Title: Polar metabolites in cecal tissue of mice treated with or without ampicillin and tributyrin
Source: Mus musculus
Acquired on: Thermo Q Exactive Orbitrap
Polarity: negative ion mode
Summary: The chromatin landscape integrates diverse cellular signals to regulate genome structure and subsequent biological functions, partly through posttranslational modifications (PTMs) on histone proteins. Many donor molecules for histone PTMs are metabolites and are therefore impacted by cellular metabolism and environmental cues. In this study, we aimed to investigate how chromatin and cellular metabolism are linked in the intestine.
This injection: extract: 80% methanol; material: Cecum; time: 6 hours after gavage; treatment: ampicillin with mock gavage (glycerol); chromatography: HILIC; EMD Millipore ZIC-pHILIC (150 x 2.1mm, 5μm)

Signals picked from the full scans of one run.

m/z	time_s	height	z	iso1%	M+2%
269.103	170	4.1e4	-	-	-
287.223	170	4.0e4	-	-	-
437.268	170	3.7e4	-	-	-
586.315	170	3.2e5	-	-	-
590.348	170	3.0e5	1	58	-
511.274	170	2.9e5	-	-	-
596.393	170	2.8e5	-	-	-
522.356	170	2.8e5	1	38	-
438.272	170	2.8e5	1	35	-
470.349	170	2.7e5	-	-	-
664.420	170	2.5e5	1	28	-
552.368	170	2.5e5	-	-	-
562.316	170	2.4e5	-	-	-
594.377	170	2.3e5	-	-	-
592.362	170	2.2e5	-	-	-
444.334	170	2.1e5	-	-	-
471.312	170	2.1e5	-	-	-
479.337	170	2.0e5	-	-	-
531.300	170	1.8e5	-	-	-
751.435	170	1.7e5	-	-	-
492.310	170	1.6e5	-	-	-
692.451	170	1.5e5	-	-	-
606.341	170	1.5e5	-	-	-
697.357	170	1.4e5	-	-	-
518.362	170	1.3e5	-	-	-
628.326	170	1.3e5	-	-	-
461.268	170	1.2e5	-	-	-
447.312	170	1.2e5	-	-	-
635.380	170	1.2e5	-	-	-
493.316	170	1.0e5	-	-	-
614.347	170	9.4e4	-	-	-
634.372	170	8.9e4	-	-	-
593.406	170	8.4e4	-	-	-
520.341	170	7.8e4	-	-	-
481.266	170	6.6e4	-	-	-
175.098	172	3.6e5	-	-	-
297.134	172	3.6e5	-	-	-
229.108	172	3.4e5	-	-	-
329.233	172	3.3e5	1	16	-
216.070	172	3.2e5	-	-	-
203.093	172	3.2e5	-	-	-
255.088	172	3.2e5	2	26	-
68.996	172	3.1e5	-	-	-
157.087	172	3.1e5	-	-	-
172.098	172	3.0e5	-	-	-
185.082	172	3.0e5	-	-	-
328.162	172	2.9e5	2	32	-
201.077	172	2.9e5	-	-	-
436.283	172	2.9e5	1	24	-
131.071	172	2.9e5	-	-	-
173.082	172	2.7e5	-	-	-
259.119	172	2.7e5	-	-	-
91.022	172	2.6e5	-	-	-
101.061	172	2.6e5	-	-	-
343.140	172	2.6e5	-	-	-
280.122	172	2.6e5	-	-	-
391.285	172	2.5e5	-	-	-
87.009	172	2.5e5	-	-	-
214.145	172	2.5e5	-	-	-
228.161	172	2.4e5	-	-	-
249.078	172	2.4e5	-	-	-
199.098	172	2.3e5	-	-	-
304.113	172	2.3e5	-	-	-
343.213	172	2.3e5	-	-	-
189.113	172	2.2e5	-	-	-
220.077	172	2.1e5	-	-	-
155.071	172	2.1e5	-	-	-
182.046	172	2.1e5	-	-	-
275.150	172	2.0e5	-	-	-
213.077	172	2.0e5	-	-	-
127.077	172	2.0e5	-	-	-
202.054	172	1.9e5	-	-	-
231.124	172	1.9e5	-	-	-
171.066	172	1.8e5	-	-	-
409.236	172	1.8e5	1	22	-
291.145	172	1.8e5	-	-	-
289.129	172	1.7e5	-	-	-
234.081	172	1.7e5	-	-	-
288.620	172	1.6e5	-	-	-
325.202	172	1.6e5	-	-	-
327.218	172	1.6e5	-	-	-
149.061	172	1.5e5	-	-	-
219.124	172	1.5e5	-	-	-
110.025	172	1.5e5	-	-	-
360.239	172	1.3e5	-	-	-
241.145	172	1.3e5	-	-	-
143.071	172	1.3e5	-	-	-
269.139	172	1.3e5	-	-	-
245.103	172	1.2e5	-	-	-
227.093	172	1.2e5	-	-	-
207.012	172	1.2e5	-	-	-
233.103	172	1.2e5	-	-	-
375.185	172	1.2e5	-	-	-
183.103	172	1.1e5	-	-	-
287.612	172	1.1e5	-	-	-
241.108	172	1.0e5	-	-	-
353.233	172	1.0e5	-	-	-
200.129	172	1.0e5	-	-	-
197.082	172	9.9e4	-	-	-
245.139	172	9.9e4	-	-	-
97.066	172	9.9e4	-	-	-
257.103	172	9.8e4	-	-	-
331.249	172	9.8e4	-	-	-
231.087	172	9.8e4	-	-	-
185.028	172	9.7e4	-	-	-
227.129	172	9.6e4	-	-	-
61.008	172	9.4e4	-	-	-
225.161	172	9.4e4	-	-	-
204.124	172	9.3e4	-	-	-
203.129	172	9.1e4	-	-	-
190.054	172	9.0e4	-	-	-
243.087	172	8.9e4	-	-	-
199.061	172	8.7e4	-	-	-
275.114	172	8.4e4	-	-	-
257.140	172	8.1e4	-	-	-
303.145	172	8.1e4	-	-	-
211.098	172	8.1e4	-	-	-
183.066	172	7.9e4	-	-	-
199.134	172	7.4e4	-	-	-
213.113	172	7.4e4	-	-	-
152.072	172	7.4e4	-	-	-
349.187	172	7.1e4	-	-	-
161.082	172	6.9e4	-	-	-
317.161	172	6.9e4	-	-	-
206.082	172	6.7e4	-	-	-
328.249	172	6.7e4	-	-	-
234.065	172	6.4e4	-	-	-
99.009	172	6.3e4	-	-	-
57.034	172	6.3e4	-	-	-
159.008	172	5.9e4	-	-	-
140.072	172	5.9e4	-	-	-
301.166	172	5.9e4	-	-	-
78.959	172	5.8e4	-	-	-
167.071	172	5.8e4	-	-	-
247.119	172	5.8e4	-	-	-
301.129	172	5.7e4	-	-	-
127.040	172	5.5e4	-	-	-
144.103	172	5.3e4	-	-	-
345.228	172	5.3e4	-	-	-
229.144	172	5.0e4	-	-	-
238.109	172	4.9e4	-	-	-
119.035	172	4.7e4	-	-	-
229.072	172	4.7e4	-	-	-
255.124	172	4.6e4	-	-	-
193.050	172	4.3e4	-	-	-
139.077	172	4.2e4	-	-	-
141.056	172	3.7e4	-	-	-
97.030	172	3.7e4	-	-	-
435.252	172	3.6e4	-	-	-
83.050	172	3.6e4	-	-	-
333.156	172	3.6e4	-	-	-
315.145	172	3.5e4	-	-	-
287.114	172	3.4e4	-	-	-
504.310	172	3.6e5	1	41	-
526.315	172	3.6e5	1	48	-
617.274	172	3.3e5	-	-	-
554.284	172	3.2e5	1	33	-
765.444	172	3.2e5	-	-	-
526.351	172	3.1e5	1	34	-
510.254	172	3.1e5	-	-	-
460.283	172	2.6e5	-	-	-
572.325	172	2.5e5	-	-	-
552.311	172	2.4e5	-	-	-
482.121	172	2.3e5	-	-	-
594.343	172	2.3e5	-	-	-
466.295	172	2.2e5	1	47	-
450.299	172	2.1e5	-	-	-
609.364	172	2.1e5	1	39	-
520.268	172	2.1e5	1	33	-
569.273	172	1.8e5	-	-	-
608.357	172	1.7e5	-	-	-
448.174	172	1.7e5	-	-	-
607.350	172	1.7e5	-	-	-
496.305	172	1.6e5	-	-	-
645.495	172	1.6e5	-	-	-
474.262	172	1.5e5	-	-	-
553.304	172	1.5e5	-	-	-
457.236	172	1.5e5	-	-	-
468.249	172	1.4e5	-	-	-
715.231	172	1.4e5	-	-	-
548.263	172	1.4e5	-	-	-
513.304	172	1.3e5	-	-	-
511.328	172	1.3e5	-	-	-
459.251	172	1.3e5	-	-	-
561.253	172	1.3e5	-	-	-
488.247	172	1.2e5	-	-	-
636.388	172	1.1e5	-	-	-
622.373	172	9.9e4	-	-	-
598.374	172	9.7e4	-	-	-
625.360	172	9.7e4	-	-	-
552.332	172	9.5e4	-	-	-
518.324	172	9.4e4	-	-	-
612.387	172	9.3e4	-	-	-
578.309	172	8.4e4	-	-	-
269.046	173	3.0e5	-	-	-
253.051	173	2.9e5	1	19	-
179.012	173	1.6e5	-	-	-
407.280	173	1.4e5	-	-	-
127.001	173	1.4e5	-	-	-
236.093	173	1.3e5	-	-	-
187.061	173	1.2e5	-	-	-
170.082	173	8.2e4	-	-	-
116.935	173	7.9e4	-	-	-
186.114	173	7.6e4	-	-	-
184.098	173	7.2e4	-	-	-
285.126	173	7.1e4	-	-	-
226.108	173	6.2e4	-	-	-
155.035	173	6.1e4	-	-	-
322.123	173	5.8e4	-	-	-
494.362	174	1.6e5	-	-	-
544.308	174	1.5e5	-	-	-
517.229	174	1.5e5	-	-	-
546.286	174	1.3e5	-	-	-
544.269	174	1.2e5	-	-	-
674.485	174	8.8e4	-	-	-
690.330	174	8.7e4	-	-	-
60.977	175	9.6e4	-	-	-
117.056	175	4.2e4	-	-	-
135.971	177	9.2e4	-	-	-
156.067	177	7.1e4	-	-	-
143.035	177	6.5e4	-	-	-
96.970	177	6.2e4	-	-	-
103.040	177	3.6e4	-	-	-
856.605	177	8.0e4	-	-	-
816.577	177	7.0e4	-	-	-
753.564	177	5.8e4	-	-	-
657.487	177	4.9e4	-	-	-
729.564	177	4.8e4	-	-	-
697.293	177	4.1e4	-	-	-
864.572	177	3.7e4	-	-	-
128.035	179	1.9e5	1	10	-
123.902	179	4.0e4	-	-	-
794.571	179	4.8e4	-	-	-
134.895	181	1.4e5	-	-	-
60.978	181	1.0e5	-	-	-
206.952	181	4.0e4	-	-	-
99.009	181	3.6e4	-	-	-
273.073	181	3.4e4	-	-	-
605.406	181	7.1e4	1	40	-
865.503	181	6.6e4	-	-	-
857.675	181	5.2e4	1	49	-
169.098	182	2.0e5	1	12	-
170.021	182	1.9e5	-	-	-
72.987	182	1.4e5	-	-	-
66.010	182	1.4e5	-	-	-
61.008	182	1.2e5	-	-	-
122.036	182	8.0e4	-	-	-
111.009	182	5.4e4	-	-	-
191.020	182	4.3e4	-	-	-
136.892	182	4.2e4	-	-	-
146.046	182	4.1e4	-	-	-
528.274	183	4.9e4	1	29	-
702.540	183	4.7e4	-	-	-
780.591	183	4.4e4	-	-	-
137.036	184	6.2e4	-	-	-
56.996	184	4.5e4	-	-	-
127.015	184	3.5e4	-	-	-
172.063	184	3.4e4	-	-	-
778.576	185	7.1e4	1	54	-
227.067	186	4.2e4	-	-	-
60.977	188	1.3e5	-	-	-
84.991	188	8.2e4	-	-	-
99.009	188	4.3e4	-	-	-
147.030	188	4.1e4	-	-	-
117.929	188	3.8e4	-	-	-
447.135	190	1.2e5	1	28	-
72.988	192	1.4e5	-	-	-
61.009	192	1.3e5	-	-	-
71.014	192	6.1e4	-	-	-
93.010	192	6.1e4	-	-	-
763.512	192	9.6e4	-	-	-
97.041	193	1.7e5	-	-	-
60.978	193	9.0e4	-	-	-
775.548	194	8.7e4	-	-	-
124.040	195	3.8e4	-	-	-
725.536	197	8.4e4	-	-	-
121.052	199	2.1e5	-	-	-
72.987	199	1.5e5	-	-	-
61.008	199	1.4e5	-	-	-
122.036	199	1.2e5	-	-	-
108.020	199	1.0e5	-	-	-
114.936	199	7.1e4	-	-	-
175.063	199	6.1e4	-	-	-
111.009	199	5.3e4	-	-	-
94.041	199	4.2e4	-	-	-
84.020	199	3.9e4	-	-	-
164.083	199	3.6e4	-	-	-
162.079	199	3.5e4	-	-	-
190.074	199	3.4e4	-	-	-
75.030	201	3.7e4	-	-	-
721.505	201	6.6e4	-	-	-
187.007	203	1.9e5	-	-	-
715.512	203	9.3e4	-	-	-
853.580	203	6.7e4	-	-	-
866.556	203	6.4e4	1	48	-
72.988	204	1.5e5	-	-	-
153.019	204	1.2e5	-	-	-
103.999	204	4.3e4	-	-	-
845.576	205	1.0e5	-	-	-
773.533	205	1.0e5	-	-	-
769.557	205	3.9e4	-	-	-
60.977	206	1.3e5	-	-	-
76.970	206	4.8e4	-	-	-
555.273	207	1.2e5	1	32	-
166.081	208	5.9e4	-	-	-
792.543	208	1.1e5	1	44	-
824.546	208	7.7e4	-	-	-
868.572	208	7.5e4	-	-	-
871.591	210	7.1e4	-	-	-
736.492	210	6.3e4	-	-	-
471.333	210	5.5e4	-	-	-
717.528	210	5.3e4	-	-	-
672.498	210	3.5e4	-	-	-
137.083	212	6.2e4	-	-	-
256.101	212	3.6e4	-	-	-
270.049	212	3.4e4	-	-	-
621.401	212	1.5e5	1	39	15
712.492	212	4.2e4	1	40	-
202.054	214	9.2e4	-	-	-
114.936	214	7.8e4	-	-	-
93.009	214	6.5e4	-	-	-
95.986	215	4.3e4	-	-	-
840.539	216	3.9e4	-	-	-
61.024	217	3.6e4	-	-	-
269.045	219	1.3e5	-	-	-
211.084	219	6.4e4	-	-	-
507.273	219	6.7e4	-	-	-
509.289	219	5.5e4	-	-	-
199.043	221	1.0e5	-	-	-
173.118	221	4.4e4	-	-	-
483.273	221	6.1e4	-	-	-
60.978	223	1.2e5	-	-	-
150.031	223	5.1e4	-	-	-
156.013	223	4.3e4	-	-	-
60.931	223	4.2e4	-	-	-
466.308	223	8.5e4	-	-	-
737.496	223	4.3e4	-	-	-
495.279	223	3.6e4	-	-	-
121.030	225	1.6e5	-	-	-
723.480	225	5.6e4	2	134	-
131.036	227	3.2e5	-	-	-
147.068	227	3.2e5	-	-	-
157.052	227	2.7e5	-	-	-
163.063	227	2.7e5	-	-	-
134.036	227	2.6e5	-	-	-
136.052	227	2.6e5	-	-	-
171.068	227	2.5e5	-	-	-
159.067	227	2.2e5	-	-	-
186.078	227	2.2e5	-	-	-
108.057	227	1.9e5	-	-	-
172.063	227	1.5e5	-	-	-
177.078	227	1.4e5	-	-	-
198.078	227	1.3e5	-	-	-
116.025	227	1.2e5	-	-	-
149.047	227	1.2e5	-	-	-
161.083	227	1.0e5	-	-	-
213.089	227	9.5e4	-	-	-
94.041	227	8.6e4	-	-	-
184.063	227	6.5e4	-	-	-
200.094	227	6.5e4	-	-	-
210.078	227	6.4e4	-	-	-
135.031	227	6.2e4	-	-	-
146.036	227	6.2e4	-	-	-
225.089	227	6.1e4	-	-	-
185.083	227	6.1e4	-	-	-
158.072	227	6.0e4	-	-	-
109.052	227	5.8e4	-	-	-
202.073	227	5.8e4	-	-	-
135.056	227	5.6e4	-	-	-
216.089	227	5.4e4	-	-	-
152.046	227	4.8e4	-	-	-
140.047	227	4.7e4	-	-	-
213.077	227	4.0e4	-	-	-
139.051	227	3.8e4	-	-	-
112.040	227	3.7e4	-	-	-
104.026	228	9.9e4	-	-	-
195.030	228	5.4e4	-	-	-
118.041	230	3.4e5	-	-	-
122.036	230	2.0e5	-	-	-
162.067	230	8.9e4	-	-	-
93.010	230	7.5e4	-	-	-
67.030	230	7.2e4	-	-	-
158.047	230	6.8e4	-	-	-
174.078	230	6.7e4	-	-	-
166.062	230	4.4e4	-	-	-
164.083	230	3.8e4	-	-	-
111.039	230	3.6e4	-	-	-
724.487	231	7.1e4	1	40	-
213.023	232	7.9e4	-	-	-
114.936	232	5.4e4	-	-	-
84.020	232	4.2e4	-	-	-
100.946	234	2.5e5	-	-	-
129.092	234	1.3e5	-	-	-
363.018	234	1.1e5	-	-	-
116.035	234	3.6e4	-	-	-
724.988	234	6.0e4	2	47	-
869.556	236	8.3e4	-	-	-
60.977	238	1.4e5	-	-	-
206.997	238	3.5e4	-	-	-
68.996	239	3.2e5	-	-	-
